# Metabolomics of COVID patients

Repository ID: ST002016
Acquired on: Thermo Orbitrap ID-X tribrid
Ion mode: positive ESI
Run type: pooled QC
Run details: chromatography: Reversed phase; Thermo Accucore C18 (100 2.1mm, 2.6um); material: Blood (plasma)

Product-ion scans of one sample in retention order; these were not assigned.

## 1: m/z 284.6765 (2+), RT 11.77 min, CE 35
[86.096]=36
[104.107]=93
[112.991]=27
[125.000]=14
[129.524]=36
[131.002]=14
[131.521]=28
[138.529]=25
[140.526]=16
[140.543]=16
[148.532]=35
[149.034]=23
[149.534]=19
[149.548]=46
[150.528]=45
[157.537]=44
[158.039]=34
[158.539]=26
[159.534]=57
[184.073]=86
[185.076]=16
[259.644]=19
[260.638]=17
[268.650]=100
[269.150]=20
[269.643]=59
[277.655]=37
[278.649]=28

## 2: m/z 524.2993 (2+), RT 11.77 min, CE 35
[104.107]=61
[105.111]=5
[125.000]=5
[184.074]=100
[185.077]=8
[186.078]=3
[223.999]=6
[226.015]=4
[240.100]=5
[254.957]=8
[256.025]=7
[258.004]=7
[272.020]=5
[282.004]=20
[282.018]=8
[296.020]=5
[313.275]=6
[314.031]=11
[330.025]=4
[478.331]=44
[479.334]=9
[496.235]=27
[496.341]=53
[497.238]=5
[497.345]=9
[524.301]=92
[552.261]=53
[553.264]=12

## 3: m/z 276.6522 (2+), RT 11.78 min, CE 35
[81.070]=21
[84.960]=23
[86.096]=28
[95.085]=34
[104.107]=100
[107.987]=12
[109.090]=15
[110.750]=12
[116.841]=12
[149.023]=33
[150.547]=12
[159.553]=72
[166.543]=16
[166.560]=39
[173.109]=16
[173.533]=17
[184.073]=42
[216.562]=13
[256.024]=24
[258.004]=16
[267.646]=24
[276.652]=27
[278.668]=18
[282.077]=14
[283.661]=22
[316.024]=16

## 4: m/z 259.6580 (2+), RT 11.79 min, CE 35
[92.448]=46
[102.860]=41
[104.248]=40
[111.817]=39
[135.934]=41
[149.549]=50
[173.534]=100
[181.377]=46
[183.797]=40
[216.041]=53
[246.051]=51
[307.367]=41
[331.088]=40
[471.558]=51
[483.347]=39

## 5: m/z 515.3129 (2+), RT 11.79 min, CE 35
[104.107]=100
[105.110]=6
[184.073]=5
[198.967]=4
[216.978]=3
[240.099]=4
[313.274]=9
[314.277]=2
[334.960]=3
[419.255]=2
[449.197]=6
[475.213]=3
[478.261]=4
[478.329]=20
[479.332]=7
[485.776]=8
[486.278]=6
[515.313]=87
[534.286]=4
[555.179]=3
[926.518]=7
[927.522]=4

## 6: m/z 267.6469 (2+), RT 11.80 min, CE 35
[86.096]=35
[95.086]=13
[104.107]=67
[105.110]=14
[112.991]=46
[120.519]=28
[125.000]=17
[129.524]=87
[130.026]=23
[131.001]=23
[136.532]=14
[138.530]=53
[139.031]=14
[148.532]=87
[149.034]=40
[157.537]=100
[158.039]=55
[158.539]=11
[166.543]=16
[180.957]=15
[184.073]=80
[185.077]=19
[198.968]=15
[210.968]=19
[240.100]=12
[259.144]=29
[277.154]=29
[314.209]=20

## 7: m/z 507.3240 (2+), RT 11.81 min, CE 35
[104.107]=100
[105.110]=5
[125.000]=3
[163.016]=3
[184.073]=6
[195.058]=9
[202.540]=4
[204.063]=6
[240.099]=9
[313.274]=10
[342.186]=6
[342.687]=3
[351.191]=3
[419.255]=4
[462.283]=10
[463.285]=4
[478.329]=42
[479.332]=12
[480.293]=11
[481.295]=5
[498.319]=7
[498.820]=8
[499.320]=3
[507.324]=79
[518.309]=6
[598.275]=3
[910.539]=5
[911.542]=4

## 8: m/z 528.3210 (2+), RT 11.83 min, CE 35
[104.107]=79
[105.110]=2
[162.947]=2
[163.015]=2
[180.957]=2
[184.073]=5
[198.968]=2
[240.099]=4
[313.274]=4
[316.950]=2
[321.210]=2
[339.289]=3
[449.198]=2
[457.203]=2
[475.213]=4
[478.261]=2
[478.329]=10
[479.332]=2
[498.784]=8
[499.286]=4
[504.277]=2
[504.345]=8
[505.349]=2
[528.321]=100
[555.180]=2
[560.303]=2
[952.534]=7
[953.537]=3

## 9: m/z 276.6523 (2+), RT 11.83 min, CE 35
[84.960]=65
[97.065]=34
[104.107]=88
[149.024]=100
[173.536]=43
[255.156]=32
[278.192]=55
[364.914]=36

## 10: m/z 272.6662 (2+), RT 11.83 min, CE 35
[81.070]=14
[85.672]=7
[86.097]=9
[93.070]=6
[95.086]=18
[97.101]=7
[100.016]=6
[104.107]=68
[107.086]=6
[109.101]=7
[121.102]=21
[121.536]=7
[123.081]=7
[130.541]=8
[140.544]=53
[149.549]=100
[150.050]=18
[156.557]=8
[156.974]=7
[158.554]=19
[173.534]=9
[182.991]=14
[240.100]=7
[242.065]=6
[272.667]=11
[280.081]=26
[281.081]=8
[307.697]=6

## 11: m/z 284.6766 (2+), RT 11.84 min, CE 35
[86.097]=29
[95.086]=16
[104.107]=86
[112.991]=18
[116.984]=16
[129.525]=27
[131.002]=14
[131.521]=23
[138.530]=17
[140.544]=19
[148.532]=26
[149.034]=23
[149.535]=16
[149.549]=43
[150.529]=31
[157.538]=38
[158.039]=29
[158.540]=26
[159.534]=46
[184.074]=61
[240.100]=13
[259.644]=22
[268.149]=14
[268.651]=100
[269.152]=25
[269.645]=57
[277.655]=30
[278.650]=19

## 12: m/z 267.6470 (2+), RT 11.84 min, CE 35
[86.097]=40
[104.107]=84
[112.991]=25
[125.000]=15
[131.002]=32
[138.530]=90
[145.537]=68
[147.535]=12
[149.012]=22
[152.545]=24
[157.537]=74
[164.545]=43
[166.543]=99
[167.044]=11
[173.550]=68
[180.558]=24
[184.073]=100
[198.968]=16
[216.978]=11
[228.978]=16
[240.099]=20
[267.647]=37
[274.655]=10
[276.652]=48
[277.154]=14
[283.660]=20
[313.205]=16
[331.216]=16

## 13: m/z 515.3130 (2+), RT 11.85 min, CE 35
[104.107]=100
[105.110]=6
[162.947]=3
[180.957]=4
[184.073]=5
[198.968]=3
[240.099]=5
[313.274]=9
[314.277]=2
[316.950]=3
[419.187]=3
[449.197]=6
[475.213]=2
[478.261]=4
[478.329]=20
[479.333]=7
[485.776]=7
[486.278]=6
[515.313]=91
[534.286]=5
[555.180]=3
[658.279]=2
[926.519]=7
[927.522]=5

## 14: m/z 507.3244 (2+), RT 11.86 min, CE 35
[104.107]=100
[105.110]=5
[182.990]=3
[184.073]=7
[195.058]=9
[202.540]=3
[204.063]=4
[221.006]=3
[240.099]=8
[313.274]=9
[342.186]=6
[351.191]=4
[419.256]=4
[462.283]=8
[463.285]=4
[478.290]=4
[478.329]=41
[479.333]=12
[480.293]=11
[481.296]=5
[498.319]=8
[498.821]=8
[499.320]=3
[507.325]=80
[518.309]=6
[598.275]=3
[910.541]=5
[911.543]=5

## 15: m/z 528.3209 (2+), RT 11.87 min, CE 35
[104.107]=77
[105.110]=3
[162.947]=2
[180.957]=3
[184.073]=5
[240.099]=4
[313.274]=4
[316.950]=2
[321.210]=2
[339.289]=3
[449.197]=2
[457.203]=2
[475.213]=4
[478.261]=2
[478.329]=9
[479.333]=2
[498.784]=8
[499.285]=3
[504.276]=2
[504.345]=9
[505.348]=2
[528.321]=100
[534.287]=2
[555.180]=2
[560.301]=2
[952.534]=7
[953.537]=3

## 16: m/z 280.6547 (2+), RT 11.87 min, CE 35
[81.070]=7
[86.097]=31
[95.086]=7
[104.107]=54
[112.991]=30
[120.519]=26
[125.000]=12
[129.524]=56
[131.002]=18
[138.530]=28
[148.532]=70
[149.034]=9
[157.537]=100
[158.039]=9
[166.543]=11
[180.957]=10
[184.073]=55
[198.968]=8
[210.968]=12
[240.099]=19
[271.649]=17
[272.151]=9
[280.655]=82
[289.660]=13
[296.057]=7
[321.210]=21
[322.213]=7
[339.220]=10

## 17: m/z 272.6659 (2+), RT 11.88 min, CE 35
[81.070]=11
[83.086]=15
[84.960]=7
[86.096]=9
[95.085]=17
[104.107]=76
[107.085]=7
[109.101]=6
[113.000]=6
[121.101]=11
[123.080]=9
[130.540]=13
[139.111]=7
[149.548]=9
[150.049]=6
[158.554]=100
[159.055]=14
[165.562]=49
[166.064]=12
[173.535]=9
[174.985]=7
[181.642]=6
[184.073]=8
[201.000]=6
[240.099]=11
[259.190]=7
[280.080]=22
[298.091]=11

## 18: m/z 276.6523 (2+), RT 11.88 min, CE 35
[81.070]=30
[84.960]=29
[86.096]=36
[93.018]=16
[95.085]=27
[104.107]=100
[109.101]=15
[136.305]=16
[141.542]=41
[142.142]=15
[149.023]=50
[149.549]=20
[150.049]=25
[150.547]=98
[151.148]=17
[157.538]=30
[159.553]=20
[167.037]=21
[173.533]=20
[184.073]=22
[186.992]=23
[199.027]=32
[225.882]=14
[235.169]=18
[256.024]=20
[267.646]=26
[282.078]=18
[314.030]=22

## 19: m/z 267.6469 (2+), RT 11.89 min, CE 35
[86.096]=23
[104.107]=55
[112.991]=33
[120.519]=24
[125.000]=10
[129.524]=68
[131.001]=20
[136.532]=7
[136.931]=9
[138.529]=36
[148.532]=77
[149.034]=9
[157.537]=100
[158.039]=11
[162.947]=7
[164.545]=7
[166.543]=9
[180.957]=12
[184.073]=62
[198.968]=11
[210.968]=12
[240.099]=12
[258.641]=22
[267.647]=52
[276.652]=13
[295.195]=10
[296.057]=8
[313.205]=12

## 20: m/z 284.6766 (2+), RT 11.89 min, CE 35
[86.096]=36
[95.086]=25
[104.107]=86
[105.110]=18
[109.101]=19
[112.991]=25
[129.524]=27
[131.521]=23
[138.529]=22
[140.526]=18
[140.544]=17
[148.532]=23
[149.033]=20
[149.548]=36
[150.528]=22
[157.537]=36
[158.039]=29
[158.539]=21
[159.533]=41
[184.073]=69
[197.078]=24
[253.068]=22
[259.643]=19
[268.650]=100
[269.150]=22
[269.643]=39
[277.655]=36
[278.649]=24

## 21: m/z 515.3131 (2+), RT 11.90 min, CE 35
[104.107]=100
[105.110]=6
[162.947]=3
[180.957]=4
[184.073]=6
[198.968]=3
[240.099]=6
[313.274]=9
[314.277]=2
[316.950]=3
[419.187]=3
[449.197]=5
[478.260]=4
[478.329]=20
[479.332]=7
[485.776]=8
[486.278]=8
[515.313]=88
[534.286]=4
[555.179]=3
[926.518]=7
[927.521]=5

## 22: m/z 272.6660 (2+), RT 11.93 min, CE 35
[81.070]=26
[83.086]=12
[86.097]=18
[95.086]=30
[97.101]=11
[104.107]=97
[107.086]=12
[109.101]=13
[111.044]=11
[113.872]=11
[121.101]=27
[123.080]=12
[137.549]=21
[139.112]=13
[149.548]=16
[158.554]=100
[159.055]=31
[165.562]=67
[166.063]=21
[172.569]=22
[173.537]=14
[189.044]=12
[203.128]=14
[239.711]=10
[240.100]=11
[242.064]=11
[259.190]=16
[280.080]=18

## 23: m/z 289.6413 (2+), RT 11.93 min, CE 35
[81.070]=22
[83.086]=17
[86.097]=39
[90.977]=12
[95.086]=26
[104.107]=82
[105.110]=11
[109.101]=16
[125.000]=32
[140.543]=21
[141.044]=19
[149.548]=53
[150.049]=47
[150.547]=37
[169.086]=12
[170.995]=14
[181.026]=18
[184.073]=58
[199.026]=11
[240.099]=100
[256.024]=33
[257.062]=21
[258.002]=16
[259.010]=14
[273.167]=26
[273.667]=13
[282.078]=12
[314.030]=34

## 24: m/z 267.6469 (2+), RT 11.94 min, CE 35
[71.086]=6
[86.097]=23
[104.107]=52
[112.991]=30
[120.519]=22
[125.000]=10
[129.524]=53
[131.002]=21
[136.931]=7
[138.530]=38
[148.532]=72
[149.034]=9
[154.942]=7
[157.537]=100
[158.039]=13
[164.545]=7
[166.543]=9
[180.957]=10
[184.073]=62
[198.968]=10
[210.968]=12
[240.100]=10
[258.642]=20
[267.647]=53
[276.652]=10
[295.195]=9
[296.057]=8
[313.205]=10

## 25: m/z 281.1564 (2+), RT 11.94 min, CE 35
[81.070]=10
[83.086]=9
[86.097]=27
[95.086]=11
[104.107]=51
[109.101]=9
[112.991]=28
[120.519]=19
[125.000]=15
[129.524]=50
[131.002]=19
[138.530]=40
[148.532]=59
[149.034]=10
[157.537]=100
[158.039]=11
[166.543]=9
[180.957]=11
[184.073]=62
[210.968]=14
[220.906]=12
[240.100]=20
[271.650]=17
[272.151]=9
[281.157]=27
[289.660]=17
[321.210]=25
[339.220]=17

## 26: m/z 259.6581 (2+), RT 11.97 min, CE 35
[84.960]=15
[105.188]=6
[109.065]=7
[126.889]=6
[138.529]=9
[153.003]=7
[167.019]=20
[171.014]=17
[173.537]=7
[181.017]=11
[183.014]=27
[185.029]=54
[186.029]=7
[197.029]=30
[199.027]=7
[201.024]=20
[201.054]=6
[213.025]=9
[213.097]=7
[214.180]=6
[215.040]=100
[216.040]=13
[227.039]=16
[227.051]=6
[231.035]=16
[245.050]=73
[246.050]=16
[512.523]=6

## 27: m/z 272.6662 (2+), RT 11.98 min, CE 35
[81.070]=40
[83.049]=18
[83.086]=33
[86.096]=27
[90.977]=17
[92.752]=17
[93.070]=19
[95.086]=47
[97.065]=33
[101.060]=21
[101.294]=17
[104.107]=86
[107.085]=21
[109.101]=22
[113.060]=16
[121.101]=41
[123.080]=22
[137.548]=18
[158.554]=100
[159.055]=23
[163.148]=19
[165.562]=62
[229.050]=21
[241.029]=18
[242.063]=17
[280.079]=23
[293.098]=17
[298.091]=18

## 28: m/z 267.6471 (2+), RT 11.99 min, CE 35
[71.086]=7
[81.070]=11
[86.096]=28
[95.085]=12
[104.107]=61
[112.991]=36
[120.519]=26
[125.000]=11
[129.524]=79
[131.002]=24
[136.931]=8
[138.530]=47
[148.532]=84
[157.537]=100
[158.040]=10
[164.546]=7
[166.543]=13
[180.957]=9
[184.073]=65
[198.968]=13
[210.968]=12
[240.100]=12
[258.642]=23
[267.647]=57
[276.653]=23
[295.195]=13
[296.057]=8
[313.205]=11

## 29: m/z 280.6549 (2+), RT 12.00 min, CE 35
[81.070]=13
[83.085]=12
[86.096]=36
[95.086]=16
[104.107]=57
[112.991]=37
[120.519]=22
[125.000]=16
[129.524]=57
[131.001]=22
[138.529]=32
[148.532]=79
[157.537]=100
[158.039]=10
[166.543]=13
[184.073]=60
[198.967]=12
[202.895]=28
[210.968]=13
[220.906]=26
[234.923]=14
[240.099]=22
[249.109]=12
[271.649]=20
[280.655]=89
[289.660]=11
[321.210]=25
[339.220]=16

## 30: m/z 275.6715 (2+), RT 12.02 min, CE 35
[84.960]=14
[86.096]=23
[95.086]=18
[104.107]=73
[109.101]=12
[120.519]=16
[129.524]=40
[130.541]=16
[138.530]=22
[140.543]=51
[149.548]=100
[150.049]=18
[158.014]=13
[158.553]=24
[165.039]=12
[183.050]=43
[184.073]=18
[197.066]=12
[229.067]=18
[231.637]=11
[242.064]=25
[247.012]=18
[259.649]=62
[260.151]=18
[261.028]=13
[268.654]=14
[280.080]=26
[298.090]=13

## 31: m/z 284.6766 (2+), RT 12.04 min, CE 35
[81.070]=12
[86.096]=19
[95.086]=22
[104.107]=47
[109.101]=13
[112.991]=19
[120.519]=18
[123.042]=12
[123.080]=11
[124.999]=12
[129.524]=38
[131.001]=13
[138.529]=27
[148.532]=46
[149.034]=19
[157.537]=62
[158.039]=33
[180.957]=11
[184.073]=43
[185.077]=12
[197.078]=17
[253.068]=27
[253.104]=11
[259.143]=25
[268.148]=100
[268.650]=21
[277.154]=39
[277.655]=11

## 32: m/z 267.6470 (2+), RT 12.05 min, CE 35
[81.070]=13
[86.097]=29
[95.086]=12
[104.107]=48
[112.991]=25
[120.519]=29
[125.000]=9
[129.525]=56
[130.026]=9
[131.002]=20
[138.530]=37
[145.538]=8
[148.532]=51
[149.034]=9
[157.538]=100
[158.040]=10
[180.958]=14
[184.074]=62
[198.968]=9
[210.968]=10
[240.100]=14
[258.642]=15
[259.143]=8
[267.648]=42
[276.653]=11
[295.195]=8
[296.059]=9
[313.206]=16

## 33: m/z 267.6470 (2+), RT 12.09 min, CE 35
[81.070]=39
[86.096]=42
[95.086]=38
[96.089]=18
[104.107]=88
[109.101]=16
[110.105]=22
[112.991]=18
[131.002]=25
[138.529]=85
[145.537]=70
[149.012]=23
[157.537]=80
[164.545]=38
[166.543]=84
[173.534]=22
[173.550]=55
[184.073]=100
[216.979]=16
[228.978]=23
[239.930]=15
[240.099]=25
[258.641]=15
[267.648]=37
[276.653]=39
[283.660]=24
[313.204]=25
[331.215]=17

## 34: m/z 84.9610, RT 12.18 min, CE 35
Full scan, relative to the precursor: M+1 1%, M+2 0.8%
[56.050]=11
[56.965]=100
[70.981]=4
[84.960]=34

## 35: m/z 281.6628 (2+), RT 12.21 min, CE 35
[86.096]=65
[95.086]=29
[104.107]=28
[112.991]=29
[120.519]=35
[123.080]=29
[125.000]=35
[129.524]=63
[138.530]=33
[148.532]=47
[150.026]=29
[157.537]=68
[184.073]=97
[191.946]=74
[192.911]=34
[202.895]=76
[208.883]=33
[220.906]=74
[221.115]=30
[222.898]=36
[223.094]=36
[234.922]=31
[239.968]=53
[240.099]=87
[249.109]=43
[267.962]=100
[323.226]=86
[341.236]=100

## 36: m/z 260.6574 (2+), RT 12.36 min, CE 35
[73.065]=22
[75.035]=17
[84.960]=96
[94.588]=17
[104.107]=48
[120.519]=28
[123.080]=21
[129.524]=46
[138.530]=20
[148.531]=24
[152.650]=17
[157.537]=27
[172.976]=20
[174.989]=17
[184.073]=22
[187.027]=24
[201.044]=38
[203.104]=23
[209.372]=18
[214.023]=21
[215.022]=18
[216.039]=23
[229.038]=47
[246.050]=26
[247.048]=39
[260.657]=100
[344.075]=18
[367.354]=18

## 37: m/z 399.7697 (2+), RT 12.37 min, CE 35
[86.096]=17
[95.085]=4
[109.101]=3
[123.042]=7
[125.000]=6
[161.029]=5
[163.015]=8
[173.536]=4
[184.073]=4
[197.078]=6
[211.093]=3
[269.136]=3
[295.194]=7
[296.295]=5
[311.147]=3
[313.205]=10
[319.194]=5
[320.198]=4
[321.210]=100
[322.213]=15
[331.215]=4
[339.220]=53
[340.223]=8
[353.236]=5
[419.254]=5
[478.329]=96
[479.331]=22
[504.343]=7

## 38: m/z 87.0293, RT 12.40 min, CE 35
[53.039]=4
[55.054]=100
[59.049]=4

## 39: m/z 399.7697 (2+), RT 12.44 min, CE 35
[86.096]=17
[97.101]=4
[123.042]=6
[125.000]=8
[137.057]=3
[163.015]=7
[181.083]=4
[184.072]=4
[197.078]=6
[269.136]=3
[271.650]=5
[295.194]=8
[296.296]=3
[311.147]=3
[313.205]=10
[319.195]=6
[320.198]=3
[321.210]=100
[322.213]=14
[324.001]=5
[339.220]=62
[340.224]=11
[353.235]=4
[399.768]=3
[419.255]=6
[478.329]=90
[479.332]=18
[504.344]=9

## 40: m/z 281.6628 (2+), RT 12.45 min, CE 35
[86.096]=22
[104.107]=66
[112.991]=34
[120.519]=26
[125.000]=15
[129.524]=54
[131.002]=22
[138.530]=24
[148.532]=70
[149.548]=13
[157.537]=100
[158.039]=15
[173.536]=10
[180.957]=15
[184.073]=60
[191.946]=19
[210.968]=8
[239.967]=12
[240.100]=18
[267.963]=26
[272.658]=19
[273.160]=11
[281.663]=63
[290.668]=21
[291.170]=12
[323.226]=8
[332.238]=8
[341.236]=20

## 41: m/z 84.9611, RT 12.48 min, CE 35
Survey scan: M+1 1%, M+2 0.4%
[55.054]=2
[56.050]=9
[56.965]=100
[70.980]=24
[84.960]=39

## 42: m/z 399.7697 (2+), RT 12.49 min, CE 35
[86.096]=19
[95.086]=3
[104.107]=3
[123.042]=5
[125.000]=5
[137.057]=3
[163.015]=11
[173.535]=4
[184.074]=7
[197.078]=5
[269.135]=4
[273.039]=4
[295.195]=7
[313.205]=12
[314.208]=3
[319.195]=3
[320.199]=4
[321.210]=100
[322.213]=13
[324.001]=4
[339.220]=54
[340.224]=8
[353.236]=6
[419.256]=9
[478.329]=88
[479.332]=19
[504.344]=10
[525.375]=3

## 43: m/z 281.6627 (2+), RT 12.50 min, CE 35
[86.097]=35
[104.107]=76
[112.991]=23
[125.000]=15
[131.002]=28
[138.530]=100
[145.537]=61
[147.535]=11
[149.012]=22
[152.545]=19
[157.537]=79
[164.546]=38
[166.543]=86
[173.551]=45
[180.558]=13
[184.073]=100
[198.968]=15
[209.957]=17
[216.979]=16
[228.979]=22
[240.100]=26
[267.963]=15
[272.658]=13
[281.663]=41
[290.668]=44
[291.170]=19
[297.676]=17
[341.237]=25

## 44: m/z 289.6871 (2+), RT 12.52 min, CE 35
[81.070]=8
[84.960]=18
[85.065]=7
[85.101]=10
[86.096]=9
[95.086]=14
[97.065]=8
[99.092]=8
[104.107]=56
[109.065]=9
[123.081]=8
[130.541]=7
[149.548]=16
[156.556]=13
[158.554]=100
[159.055]=10
[165.562]=64
[172.570]=16
[175.027]=7
[184.073]=9
[242.063]=10
[257.062]=24
[273.665]=7
[280.079]=17
[291.685]=21
[292.184]=8
[298.090]=14
[298.691]=8

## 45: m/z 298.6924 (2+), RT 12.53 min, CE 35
[86.096]=25
[95.085]=12
[104.107]=50
[105.110]=12
[112.991]=12
[131.001]=16
[138.529]=50
[145.537]=29
[149.012]=15
[152.545]=11
[157.537]=33
[158.039]=17
[164.545]=15
[165.047]=12
[166.543]=41
[167.044]=21
[173.550]=27
[174.052]=10
[184.073]=56
[185.076]=13
[211.094]=10
[228.978]=10
[240.099]=16
[282.164]=80
[282.666]=13
[291.170]=100
[291.671]=24
[342.239]=12

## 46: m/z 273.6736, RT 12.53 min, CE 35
[56.965]=5
[60.081]=100
[69.070]=3
[70.065]=2
[81.070]=4
[84.960]=8
[88.076]=3
[93.070]=3
[94.948]=2
[95.086]=2
[97.065]=3
[104.107]=3
[111.081]=3
[121.101]=4
[157.017]=3
[163.148]=2
[171.032]=2
[179.107]=3
[181.233]=2
[201.162]=2
[271.961]=2

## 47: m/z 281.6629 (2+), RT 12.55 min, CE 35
[86.096]=35
[104.107]=77
[112.991]=24
[125.000]=20
[131.001]=35
[138.529]=100
[145.537]=63
[148.532]=12
[149.012]=22
[152.545]=17
[157.537]=71
[164.545]=34
[166.543]=92
[167.044]=16
[173.550]=56
[180.558]=20
[184.073]=99
[198.968]=16
[216.978]=16
[228.978]=20
[240.099]=22
[272.657]=19
[281.663]=48
[290.668]=58
[291.170]=20
[297.676]=25
[298.177]=16
[341.236]=14

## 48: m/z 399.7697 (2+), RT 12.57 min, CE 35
[86.096]=20
[95.086]=3
[123.042]=4
[125.000]=8
[163.015]=9
[184.073]=10
[197.079]=3
[253.141]=3
[269.135]=3
[271.649]=4
[273.039]=3
[295.194]=5
[296.294]=3
[313.205]=13
[320.198]=3
[321.210]=100
[322.213]=12
[324.002]=4
[339.220]=60
[340.224]=9
[353.236]=3
[357.230]=4
[399.770]=5
[419.256]=7
[478.329]=90
[479.333]=20
[504.344]=9
[505.347]=3

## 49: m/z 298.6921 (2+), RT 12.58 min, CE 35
[84.960]=18
[86.096]=36
[95.085]=14
[104.107]=55
[105.110]=11
[112.991]=14
[123.080]=12
[131.001]=23
[138.529]=67
[145.537]=39
[146.039]=15
[149.012]=15
[157.537]=42
[158.039]=18
[164.545]=20
[166.543]=58
[167.045]=18
[173.550]=33
[174.052]=16
[184.073]=64
[185.076]=17
[216.978]=14
[228.978]=16
[240.099]=18
[282.165]=56
[282.665]=24
[291.170]=100
[291.670]=18

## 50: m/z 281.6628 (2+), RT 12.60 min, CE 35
[86.096]=34
[104.107]=89
[112.991]=20
[125.000]=18
[131.002]=31
[138.529]=89
[145.537]=69
[147.535]=21
[149.012]=19
[152.545]=17
[157.537]=62
[158.039]=18
[164.545]=56
[166.543]=95
[167.045]=12
[173.550]=60
[180.558]=12
[184.073]=100
[209.957]=15
[216.978]=15
[228.978]=19
[240.099]=28
[267.962]=22
[281.663]=46
[290.668]=48
[291.170]=20
[297.676]=25
[341.236]=21

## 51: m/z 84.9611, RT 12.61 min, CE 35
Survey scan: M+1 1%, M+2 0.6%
[56.050]=8
[56.965]=100
[70.980]=24
[84.960]=42
